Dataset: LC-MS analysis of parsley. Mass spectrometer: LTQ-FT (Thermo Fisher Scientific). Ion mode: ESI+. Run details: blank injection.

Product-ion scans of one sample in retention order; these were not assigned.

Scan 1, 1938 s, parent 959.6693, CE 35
604.6904 40; 829.1321 94; 903.2354 59; 921.6953 62; 924.0936 100; 941.9346 39

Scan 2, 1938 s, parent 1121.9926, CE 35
434.1854 2; 646.3242 5; 650.4275 4; 658.0331 3; 666.2505 9; 666.8514 5; 679.1343 3; 746.0856 4; 766.1799 4; 766.8566 4; 778.1584 15; 790.2494 11; 878.0826 29; 879.3066 11; 890.3356 34; 891.1741 9; 970.0972 5; 990.1393 100; 991.1898 20

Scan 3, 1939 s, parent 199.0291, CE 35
66.9558 4; 68.9884 17; 72.0892 6; 78.9637 6; 81.0826 12; 83.0266 35; 85.9849 5; 92.9800 18; 94.9646 13; 95.9939 5; 97.0657 31; 99.9169 13; 107.0369 19; 109.0464 4; 110.9421 29; 114.0217 7; 121.0471 13; 125.0884 8; 128.1263 8; 157.8801 100; 163.1131 5; 181.0674 9

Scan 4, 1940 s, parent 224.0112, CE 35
138.0945 3; 152.1069 10; 153.0672 21; 154.1746 3; 177.1185 5; 178.0824 4; 179.1284 6; 182.9199 100; 193.1253 2; 195.2046 3; 200.8460 4; 205.1926 10; 206.2023 7; 207.1194 29; 208.1623 11; 209.1214 4

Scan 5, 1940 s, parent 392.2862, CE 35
140.1021 7; 149.0288 100; 149.9915 53; 167.1435 26; 167.8990 18; 257.7932 5; 260.7381 5; 261.8287 8; 278.9400 23; 279.9994 15; 313.9494 9; 320.2142 13; 329.2289 9; 333.1263 5; 347.2828 14; 349.8782 8; 351.0916 12; 352.0001 8; 356.1078 7; 359.0998 5; 373.7532 39; 374.9688 23

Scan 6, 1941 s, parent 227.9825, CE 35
186.8913 100; 209.9671 5

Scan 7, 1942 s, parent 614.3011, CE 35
279.9948 14; 355.3094 41; 367.3070 38; 369.3005 12; 431.4686 19; 474.2475 61; 512.2866 11; 517.8143 19; 525.9827 12; 568.6990 18; 570.4891 55; 572.7909 18; 577.4216 23; 578.0941 100; 583.2125 54; 586.4924 63; 589.7831 23; 595.7651 39; 604.2748 43

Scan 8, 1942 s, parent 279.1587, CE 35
148.9706 34; 167.0353 14; 205.0403 100; 237.9875 7; 243.2056 3; 260.9336 6; 262.2287 2

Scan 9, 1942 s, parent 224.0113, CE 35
152.0760 9; 153.1253 19; 177.9738 3; 182.9082 100; 193.0560 2; 195.0795 3; 196.0406 7; 200.7709 12; 205.2088 5; 206.0969 11; 207.1286 24; 207.9885 12; 209.8484 2

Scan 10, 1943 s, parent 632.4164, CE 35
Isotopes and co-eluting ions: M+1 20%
176.9276 30; 207.0838 28; 453.0213 25; 470.4467 26; 473.2609 29; 518.9414 28; 534.1523 51; 545.8920 17; 547.5330 43; 562.0494 20; 575.0042 23; 584.8232 13; 586.1539 71; 586.9435 71; 588.8885 15; 596.1218 36; 596.7682 22; 608.6066 13; 610.6919 52; 613.5731 100; 614.7205 73; 623.0842 29

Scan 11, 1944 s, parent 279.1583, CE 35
149.0260 28; 167.0509 12; 204.8760 100; 237.9184 7; 261.0749 8

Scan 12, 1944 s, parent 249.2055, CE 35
101.0003 4; 114.8734 31; 117.0150 10; 147.1600 2; 173.1253 100; 174.9463 6; 193.2220 5; 203.0033 12; 205.0883 4; 207.9126 6; 221.0052 5; 225.9277 3; 231.1503 17

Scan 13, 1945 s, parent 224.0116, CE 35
125.1476 2; 126.1542 2; 149.0136 2; 151.9803 16; 153.0031 19; 177.0850 3; 178.1120 3; 181.0959 4; 182.8916 100; 187.1316 3; 195.0434 6; 196.1470 4; 196.8588 3; 200.8729 12; 205.0392 10; 206.0219 7; 207.0678 28; 208.0526 10; 209.1802 4

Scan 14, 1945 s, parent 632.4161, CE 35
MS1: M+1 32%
207.0760 46; 308.2800 23; 323.1431 32; 476.2383 17; 499.4985 12; 522.0882 19; 530.7493 4; 532.9996 11; 548.9921 11; 550.4115 15; 557.7662 13; 568.5707 10; 586.0624 27; 586.7603 100; 588.9648 36; 590.6041 23; 595.9769 78; 597.1184 10; 602.3116 18; 610.6170 39; 614.5430 94

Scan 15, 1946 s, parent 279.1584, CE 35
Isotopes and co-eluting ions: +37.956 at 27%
148.9508 33; 167.0378 10; 201.0641 3; 204.9594 100; 237.9924 7; 251.2529 2; 261.0916 8

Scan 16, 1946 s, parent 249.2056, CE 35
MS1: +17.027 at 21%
101.0751 6; 114.9888 35; 116.9896 15; 173.1418 100; 174.8441 10; 188.9720 3; 193.1766 8; 203.0099 6; 205.2201 4; 208.9152 3; 231.0425 18; 238.1168 4

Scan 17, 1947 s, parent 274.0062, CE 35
109.1258 6; 159.1162 7; 163.1733 5; 171.1478 7; 181.9391 6; 190.1672 8; 213.0631 9; 213.9938 10; 217.1960 15; 228.2036 9; 230.1122 9; 231.1071 8; 232.9667 100; 245.1186 12; 246.0655 10; 250.9467 22; 255.1867 46; 256.0938 98; 257.1511 15; 259.2673 9; 260.2111 16; 264.8906 7

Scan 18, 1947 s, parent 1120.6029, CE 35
870.6091 100; 990.3094 58

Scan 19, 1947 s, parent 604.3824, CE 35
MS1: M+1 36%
207.0206 54; 263.2852 25; 329.3276 3; 380.8581 2; 461.0232 3; 474.9799 100; 478.9589 4; 529.8965 7; 531.0840 5; 557.8194 7; 562.8661 6; 565.6065 6; 585.6152 6; 586.2292 27; 587.5536 10

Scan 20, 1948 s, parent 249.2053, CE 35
101.0677 5; 114.9518 33; 116.9317 10; 132.9789 3; 172.9458 100; 174.9687 12; 193.0996 5; 203.1870 5; 209.0795 3; 221.1301 5; 231.0120 12

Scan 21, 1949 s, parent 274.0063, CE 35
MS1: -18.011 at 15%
90.9235 8; 112.0056 11; 123.0873 6; 149.1439 12; 151.0039 5; 157.0212 8; 163.1245 11; 171.9993 6; 177.1169 18; 203.1583 15; 211.2610 12; 217.1871 12; 228.0049 14; 230.0096 6; 231.2039 6; 232.0541 13; 233.0710 100; 245.1504 20; 246.0280 17; 255.1411 83; 256.0656 76; 256.8987 6

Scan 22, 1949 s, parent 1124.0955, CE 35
878.1591 76; 991.3879 100; 992.5884 43; 993.8505 25; 1093.2258 39; 1098.5179 19; 1109.4961 57

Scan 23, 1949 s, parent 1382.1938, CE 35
1245.4950 100; 1301.3046 49

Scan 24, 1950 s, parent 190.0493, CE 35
145.0186 2; 149.0154 100; 162.1767 5; 166.8190 3; 172.0091 34; 174.9746 4

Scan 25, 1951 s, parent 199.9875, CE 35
158.8820 100

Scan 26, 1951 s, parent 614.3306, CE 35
265.2205 71; 266.9076 14; 268.0535 29; 331.1811 46; 444.9963 38; 463.1927 10; 481.3821 17; 495.0709 94; 521.4335 10; 526.1336 26; 553.0952 23; 555.5175 21; 561.0333 25; 568.1282 28; 572.1403 37; 575.9554 16; 577.8453 42; 584.7322 37; 589.8094 62; 595.9905 100; 596.9327 23; 599.8310 31

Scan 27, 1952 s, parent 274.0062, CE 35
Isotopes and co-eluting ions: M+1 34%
88.0319 10; 148.9157 7; 158.8709 8; 179.9912 16; 190.1157 7; 199.1653 6; 202.1873 14; 215.1375 8; 218.2545 10; 229.0967 20; 229.8457 7; 231.7513 19; 232.9201 100; 238.0530 10; 238.9983 9; 241.8406 9; 245.1286 25; 246.1865 15; 251.1841 7; 255.2163 64; 256.2443 50; 264.2699 13

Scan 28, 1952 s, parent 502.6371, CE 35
167.0745 8; 244.9127 9; 309.8119 7; 357.8275 15; 359.1912 11; 367.0609 12; 371.0090 13; 404.4909 26; 457.1012 36; 458.9907 5; 460.7920 13; 462.1873 12; 465.4119 12; 470.0484 24; 478.9306 8; 481.1828 55; 484.1299 100; 485.0827 39

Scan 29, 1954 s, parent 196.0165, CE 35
110.0902 5; 133.0699 4; 134.0679 2; 138.0115 100; 139.1200 15; 151.0957 7; 151.9935 3; 154.9082 84; 163.1387 3; 172.9275 4; 178.0578 11

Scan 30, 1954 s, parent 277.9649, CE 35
137.0683 3; 177.1930 2; 195.1293 5; 207.1481 4; 221.8852 4; 233.2067 9; 235.2458 100; 237.0336 38; 242.2203 3; 243.2487 3; 259.1760 15; 260.0827 22

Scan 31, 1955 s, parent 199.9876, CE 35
158.9039 100

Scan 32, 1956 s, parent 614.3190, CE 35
271.2568 12; 389.9593 6; 436.1265 8; 478.4136 17; 486.1133 8; 515.4939 20; 516.1096 35; 521.2863 21; 524.0482 7; 538.2820 4; 546.0102 10; 556.7004 8; 567.0360 15; 568.0622 8; 569.4495 7; 571.0667 6; 578.1509 43; 579.3923 7; 587.2488 8; 590.3405 6; 595.2817 18; 596.5953 100

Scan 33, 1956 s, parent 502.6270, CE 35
185.1543 30; 286.2473 14; 308.2502 12; 334.3611 14; 335.1140 31; 351.2281 27; 368.8286 9; 378.3892 54; 381.3979 12; 384.2119 10; 401.6748 14; 412.3167 42; 441.4740 15; 457.4892 24; 458.7007 74; 461.3841 100; 465.1703 57; 467.0401 26; 474.7626 17; 484.4124 56; 486.2061 17; 488.5786 37

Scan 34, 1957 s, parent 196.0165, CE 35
123.9665 4; 133.1436 3; 137.9717 100; 139.0538 16; 151.0298 3; 151.9257 4; 153.0153 3; 154.9649 58; 163.1127 3; 177.9819 5

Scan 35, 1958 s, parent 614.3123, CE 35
320.2941 32; 374.0336 35; 445.5080 14; 447.4469 14; 488.7477 18; 501.2707 32; 508.3088 17; 542.4274 14; 553.2415 17; 559.7265 15; 567.3702 16; 568.1329 56; 572.7689 40; 573.8878 23; 578.8975 32; 584.3033 14; 586.8257 12; 589.0367 100; 595.9214 72; 596.6185 28; 597.4871 83; 605.4240 56

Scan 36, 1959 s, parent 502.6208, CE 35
275.2937 45; 277.9930 29; 365.3260 26; 371.0081 12; 410.9729 36; 415.3137 34; 422.8901 31; 431.4481 22; 440.6622 24; 443.2955 29; 453.3031 51; 457.1863 72; 459.4921 46; 460.8814 100; 464.0145 19; 466.8845 18; 474.7527 36; 481.7320 24; 483.3485 21; 484.0961 23; 485.0255 97; 487.0441 24

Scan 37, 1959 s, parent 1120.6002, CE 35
546.5334 63; 878.2698 42; 1076.7775 49; 1077.5929 100; 1103.4548 90

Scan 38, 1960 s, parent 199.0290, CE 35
66.9746 6; 68.9604 13; 71.0983 4; 79.0390 9; 81.0076 15; 83.0686 27; 86.0731 7; 93.0595 17; 95.0217 16; 97.0369 25; 100.0573 10; 107.0768 16; 109.1236 5; 111.1206 21; 114.1333 9; 120.9920 17; 125.1021 7; 128.1340 8; 156.1841 4; 157.9279 100; 180.1555 4; 181.1008 11

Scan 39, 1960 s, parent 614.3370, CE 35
199.0224 19; 244.2265 20; 291.1220 65; 337.6533 43; 355.2081 29; 418.1874 81; 485.2990 32; 495.4686 27; 499.7954 19; 517.5684 21; 519.0007 68; 520.6497 55; 546.9224 59; 567.8454 17; 570.0763 24; 578.0955 17; 585.8478 86; 589.0358 48; 590.3672 52; 597.5058 20; 604.5704 100; 605.4550 64

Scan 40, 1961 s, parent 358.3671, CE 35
106.0882 4; 286.2198 6; 312.3680 5; 314.3726 4; 316.8991 5; 340.3599 100; 349.2960 4

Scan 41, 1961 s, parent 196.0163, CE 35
110.0794 2; 138.0269 100; 138.9859 14; 151.0869 3; 151.8703 5; 154.9871 81; 161.1666 2; 162.9381 3; 177.0702 3; 178.0718 13

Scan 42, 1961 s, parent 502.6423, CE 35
300.0275 5; 336.3730 12; 342.7990 12; 370.3234 13; 374.2515 19; 378.7538 21; 384.3125 16; 400.1145 17; 412.0187 11; 428.1656 11; 443.3194 8; 456.9336 4; 457.5475 12; 458.7080 12; 460.7602 6; 466.3487 20; 478.5637 52; 480.8700 23; 484.2909 19; 485.2819 100; 489.2001 20; 501.0653 12

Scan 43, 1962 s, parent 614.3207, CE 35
192.0524 46; 193.2185 22; 345.0387 29; 369.0925 12; 401.0403 17; 462.5073 30; 470.2708 14; 515.3881 17; 517.6213 36; 535.4147 23; 540.4545 13; 567.3876 28; 569.7003 13; 570.4188 30; 578.5150 30; 587.1251 43; 590.4306 48; 593.2700 25; 596.0909 69; 596.9650 100; 598.4391 23; 605.3354 53

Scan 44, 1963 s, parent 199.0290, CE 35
67.0429 6; 69.0053 14; 71.9723 5; 78.9971 7; 81.0369 16; 82.9783 24; 86.0221 5; 93.0396 12; 94.9918 15; 95.9813 4; 96.9680 25; 98.0685 4; 100.0478 9; 107.0136 14; 111.0620 18; 114.0392 9; 121.0132 18; 125.1105 5; 128.1149 8; 135.0817 4; 157.9025 100; 181.1363 8

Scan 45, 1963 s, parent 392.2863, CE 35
149.0570 100; 150.0701 45; 167.0551 11; 168.0385 5; 189.1400 3; 260.7531 13; 275.9416 3; 279.1346 12; 279.9273 16; 302.8541 4; 314.1959 9; 322.8438 5; 329.6754 12; 335.7352 2; 346.1418 11; 346.9307 4; 351.1761 3; 351.8279 4; 356.1897 6; 374.1720 11; 375.1439 12; 383.4322 9

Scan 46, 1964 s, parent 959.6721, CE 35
757.0988 13; 857.2250 30; 864.2979 19; 870.7719 100; 892.2330 34; 894.6661 32; 902.7690 44; 917.5526 17; 940.9146 70; 941.6697 6; 959.6702 21

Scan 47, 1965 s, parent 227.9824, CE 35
186.8840 100; 210.1502 2

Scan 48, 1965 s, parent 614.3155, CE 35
218.9507 19; 288.2716 17; 360.9442 86; 363.7423 17; 397.3730 90; 462.9542 31; 500.2797 58; 507.1248 25; 520.0581 24; 534.0964 32; 543.0406 58; 568.7086 100; 572.2857 34; 573.1548 46; 577.5756 26; 585.4797 66; 590.0419 16; 594.8868 59; 595.9254 79; 597.1566 25; 598.4057 94; 605.4096 57

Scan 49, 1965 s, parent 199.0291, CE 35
66.9652 5; 68.9459 12; 72.0914 5; 79.0308 7; 81.0155 14; 83.0896 25; 84.0494 5; 85.9236 7; 93.0110 11; 95.1290 13; 96.8858 37; 99.8767 14; 107.0119 14; 110.8450 17; 114.1203 11; 121.1024 17; 125.0996 7; 128.1329 9; 157.1684 6; 158.0279 100; 163.1267 7; 181.1702 9

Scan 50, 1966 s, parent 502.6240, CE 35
281.0937 33; 311.1600 12; 341.1879 14; 357.3587 23; 364.1304 9; 375.6705 7; 376.4467 25; 383.0975 28; 409.8893 14; 415.8203 30; 435.0816 32; 443.6707 26; 444.9295 8; 448.1951 13; 456.3480 100; 458.9843 16; 460.0880 16; 460.7775 13; 461.7450 22; 485.3823 58; 488.5771 18; 495.1020 17

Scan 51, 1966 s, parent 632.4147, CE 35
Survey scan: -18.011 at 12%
207.1684 99; 213.9832 7; 263.0638 49; 423.3968 19; 474.9943 25; 485.2685 23; 529.5525 38; 531.2488 25; 556.0877 9; 583.3177 27; 586.0787 43; 586.8113 100; 590.4408 30; 596.0865 40; 596.9512 42; 606.4625 21; 613.9269 43; 614.6968 35; 622.6578 51; 624.5460 83

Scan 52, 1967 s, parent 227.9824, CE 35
186.9536 100; 211.1514 2

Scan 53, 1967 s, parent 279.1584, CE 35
148.9804 25; 167.0486 9; 204.9196 100; 238.0593 6; 250.9842 2; 260.9390 8

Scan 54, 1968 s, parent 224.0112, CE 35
110.9116 3; 139.1260 2; 152.1028 10; 153.0547 16; 154.0706 4; 162.0588 3; 165.0924 7; 179.9545 3; 182.9425 100; 195.1531 4; 200.9167 14; 205.1486 13; 206.1973 8; 207.0878 31; 208.1116 12

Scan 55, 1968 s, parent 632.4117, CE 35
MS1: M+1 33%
263.3316 22; 303.3463 10; 367.0322 9; 475.0397 28; 482.7783 23; 502.2186 13; 560.7189 10; 586.0340 36; 587.0732 28; 588.2927 33; 590.2410 7; 591.0528 34; 596.0590 7; 602.2349 11; 605.9936 12; 608.5692 13; 614.1450 100; 618.0585 57

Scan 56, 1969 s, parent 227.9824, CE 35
186.8965 100

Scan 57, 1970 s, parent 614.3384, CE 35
176.8973 20; 287.0591 22; 300.9619 15; 374.2368 36; 483.2573 13; 509.5452 8; 512.8946 26; 524.0787 25; 533.7997 48; 538.5745 56; 552.7985 17; 555.0209 25; 569.8005 31; 570.6334 32; 571.7541 25; 572.5193 59; 583.9706 17; 590.8657 66; 595.8615 100; 596.5810 41; 597.4787 49; 599.7665 26

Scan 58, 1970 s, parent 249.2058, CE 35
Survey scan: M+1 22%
100.9264 4; 114.9485 30; 117.0857 12; 173.0282 100; 174.9081 8; 191.1734 5; 193.1311 3; 202.9640 5; 205.1233 2; 208.0068 5; 208.9710 2; 213.2234 3; 220.9855 2; 231.0029 18

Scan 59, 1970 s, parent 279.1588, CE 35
149.0475 33; 166.9301 16; 204.8989 100; 237.9493 6; 261.1183 9

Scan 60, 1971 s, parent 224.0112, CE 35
121.0037 2; 137.0888 4; 149.0671 2; 152.1098 8; 153.0464 16; 159.1455 3; 162.0689 2; 165.0269 2; 177.2218 3; 181.1143 3; 182.9508 100; 196.1142 7; 201.0383 8; 205.1489 10; 206.1628 6; 207.0715 14; 207.9097 10; 209.1974 5; 209.9665 4
